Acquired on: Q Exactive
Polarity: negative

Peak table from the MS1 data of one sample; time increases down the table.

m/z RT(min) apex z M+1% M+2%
88.004 7.46 3.3e5 - - -
305.052 7.46 1.2e5 - - -
159.015 7.46 7.3e4 - - -
172.958 7.46 6.6e4 - - -
231.032 7.46 5.9e4 - - -
637.072 7.48 1.3e5 - - -
784.156 7.48 1.1e5 - - -
129.015 7.48 1.1e5 - - -
187.098 7.48 1.0e5 - - -
279.073 7.48 8.0e4 - - -
199.037 7.48 8.0e4 - - -
451.091 7.48 6.8e4 - - -
364.083 7.48 5.6e4 - - -
173.027 7.48 5.3e4 - - -
869.116 7.51 2.1e5 - - -
287.059 7.51 9.9e4 - - -
233.042 7.51 7.7e4 - - -
432.084 7.51 5.3e4 - - -
261.048 7.51 4.3e4 - - -
265.057 7.53 2.6e5 1 10 -
493.101 7.53 1.1e5 - - -
290.052 7.53 7.0e4 - - -
228.994 7.53 4.2e4 - - -
215.020 7.53 1.6e5 - - -
263.066 7.53 1.6e5 - - -
228.052 7.53 1.1e5 - - -
477.070 7.53 8.6e4 - - -
90.028 7.53 6.4e4 - - -
179.020 7.53 4.7e4 - - -
530.120 7.53 4.3e4 - - -
465.071 7.53 4.2e4 - - -
205.036 7.56 2.2e5 - - -
478.089 7.56 1.7e5 - - -
113.024 7.56 1.4e5 - - -
868.119 7.56 1.1e5 - - -
281.016 7.56 6.4e4 - - -
904.187 7.56 5.6e4 - - -
385.064 7.56 4.6e4 - - -
537.091 7.56 4.5e4 - - -
413.058 7.56 4.3e4 - - -
493.083 7.56 4.2e4 - - -
460.079 7.58 3.0e5 - - -
453.090 7.58 2.5e5 - - -
531.117 7.58 1.7e5 1 30 -
475.090 7.58 1.3e5 - - -
468.105 7.58 1.3e5 - - -
359.043 7.58 1.1e5 - - -
471.100 7.58 1.1e5 1 23 -
475.072 7.58 4.2e4 - - -
273.043 7.58 2.6e5 1 10 -
487.095 7.58 1.7e5 - - -
478.103 7.58 1.1e5 - - -
469.085 7.58 1.0e5 1 33 -
293.033 7.58 9.2e4 - - -
153.020 7.58 8.7e4 - - -
505.105 7.58 7.9e4 1 15 -
145.020 7.58 7.0e4 - - -
435.060 7.58 6.7e4 - - -
183.030 7.58 6.0e4 - - -
417.049 7.58 4.5e4 - - -
434.085 7.58 4.4e4 - - -
636.075 7.58 4.3e4 - - -
297.047 7.60 3.4e5 1 15 -
243.052 7.60 1.5e5 - - -
217.036 7.61 5.8e5 - - -
141.020 7.61 1.2e5 - - -
260.054 7.61 7.8e4 - - -
303.054 7.61 4.5e4 - - -
398.059 7.63 2.8e5 - - -
304.037 7.63 5.5e5 - - -
218.036 7.63 5.3e5 - - -
277.038 7.63 4.2e5 1 9 29
322.048 7.63 3.0e5 - - -
374.079 7.63 1.8e5 - - -
407.048 7.63 1.5e5 - - -
135.945 7.63 1.3e5 - - -
333.047 7.63 9.5e4 - - -
276.041 7.63 9.0e4 - - -
131.016 7.63 7.6e4 - - -
152.981 7.63 7.4e4 - - -
272.047 7.63 6.6e4 - - -
258.031 7.63 5.8e4 - - -
189.022 7.63 4.8e4 - - -
162.013 7.63 4.8e4 - - -
261.043 7.63 4.7e4 - - -
180.990 7.63 4.7e4 - - -
339.004 7.63 4.5e4 - - -
476.086 7.65 4.9e5 1 18 -
321.028 7.65 9.5e4 - - -
233.048 7.65 7.3e4 - - -
207.035 7.66 2.5e5 - - -
259.027 7.66 1.7e5 - - -
145.020 7.66 8.5e4 - - -
129.024 7.66 8.4e4 - - -
253.003 7.66 8.3e4 - - -
337.059 7.66 7.5e4 - - -
128.983 7.66 6.8e4 - - -
156.031 7.66 6.0e4 - - -
188.029 7.66 5.7e4 - - -
250.046 7.66 4.6e4 - - -
332.044 7.66 4.5e4 - - -
87.020 7.68 3.3e5 - - -
352.090 7.68 3.2e5 - - -
324.047 7.68 1.2e5 - - -
129.059 7.68 7.5e4 - - -
460.092 7.68 5.1e4 - - -
307.038 7.68 4.5e4 - - -
322.060 7.71 1.8e5 - - -
201.041 7.71 1.6e5 - - -
420.060 7.71 1.1e5 - - -
304.049 7.71 9.3e4 - - -
655.080 7.71 8.5e4 - - -
145.009 7.71 8.0e4 - - -
220.179 7.71 5.6e4 - - -
137.941 7.71 5.0e4 - - -
216.052 7.71 4.8e4 - - -
399.062 7.71 4.2e4 - - -
404.065 7.73 4.9e4 - - -
416.069 7.73 1.3e5 1 31 -
149.046 7.73 6.7e4 - - -
208.035 7.73 5.9e4 - - -
171.067 7.73 5.0e4 - - -
295.068 7.73 4.3e4 - - -
421.056 7.75 1.5e5 - - -
438.070 7.76 1.9e5 1 26 -
394.044 7.76 1.3e5 - - -
191.013 7.76 1.2e5 - - -
449.075 7.76 7.9e4 - - -
886.140 7.76 5.8e4 - - -
439.055 7.76 5.7e4 - - -
353.093 7.76 5.5e4 - - -
147.025 7.76 4.7e4 - - -
436.055 7.76 4.4e4 - - -
72.993 7.78 4.2e5 - - -
424.054 7.78 3.2e5 - - -
442.091 7.78 9.7e4 - - -
96.970 7.78 8.5e4 - - -
439.103 7.78 6.0e4 - - -
102.028 7.78 5.0e4 - - -
82.030 7.78 4.2e4 - - -
324.066 7.81 1.1e5 - - -
157.087 7.81 5.8e4 - - -
127.040 7.81 5.7e4 - - -
245.044 7.83 5.9e4 - - -
223.047 7.83 4.6e4 - - -
171.042 7.83 4.4e4 - - -
100.041 7.83 4.3e4 - - -
408.060 7.86 6.1e5 1 16 -
422.076 7.86 5.2e5 - - -
426.071 7.86 4.9e5 1 10 -
468.105 7.86 4.0e5 - - -
367.053 7.86 1.9e5 - - -
426.058 7.86 1.7e5 - - -
421.080 7.86 1.7e5 - - -
147.019 7.86 1.5e5 - - -
221.031 7.86 1.5e5 - - -
382.064 7.86 1.4e5 - - -
253.093 7.86 1.2e5 - - -
332.063 7.86 9.8e4 - - -
443.068 7.86 9.7e4 1 24 -
216.033 7.86 9.4e4 - - -
523.076 7.86 7.2e4 - - -
172.958 7.86 7.2e4 - - -
130.051 7.86 7.0e4 - - -
375.039 7.86 6.9e4 - - -
425.087 7.86 6.3e4 - - -
385.063 7.86 6.1e4 - - -
169.099 7.86 5.8e4 - - -
433.045 7.86 5.1e4 - - -
364.070 7.86 4.9e4 - - -
333.047 7.86 4.2e4 - - -
439.090 7.88 5.0e5 - - -
128.983 7.88 1.7e5 - - -
144.968 7.88 5.5e4 - - -
135.045 7.88 4.3e4 - - -
191.011 7.91 1.5e5 - - -
256.237 7.91 8.1e4 - - -
403.063 7.91 7.6e4 - - -
190.952 7.91 7.1e4 - - -
96.009 7.91 7.0e4 - - -
145.061 7.91 5.8e4 - - -
229.036 7.91 5.8e4 - - -
122.025 7.91 5.3e4 - - -
527.107 7.91 5.0e4 - - -
157.015 7.91 4.9e4 - - -
131.035 7.93 8.9e4 - - -
131.018 7.93 8.6e4 - - -
276.073 7.93 5.4e4 - - -
172.951 7.96 1.9e5 - - -
88.012 7.96 7.3e4 - - -
619.062 7.96 5.0e4 - - -
654.099 7.96 4.4e4 - - -
205.160 7.96 4.3e4 - - -
400.075 7.98 5.2e4 - - -
371.048 7.98 3.1e5 1 16 -
381.032 7.98 3.0e5 - - -
172.999 7.98 2.2e5 - - -
397.044 7.98 1.6e5 - - -
387.019 7.98 1.5e5 - - -
179.020 7.98 1.4e5 - - -
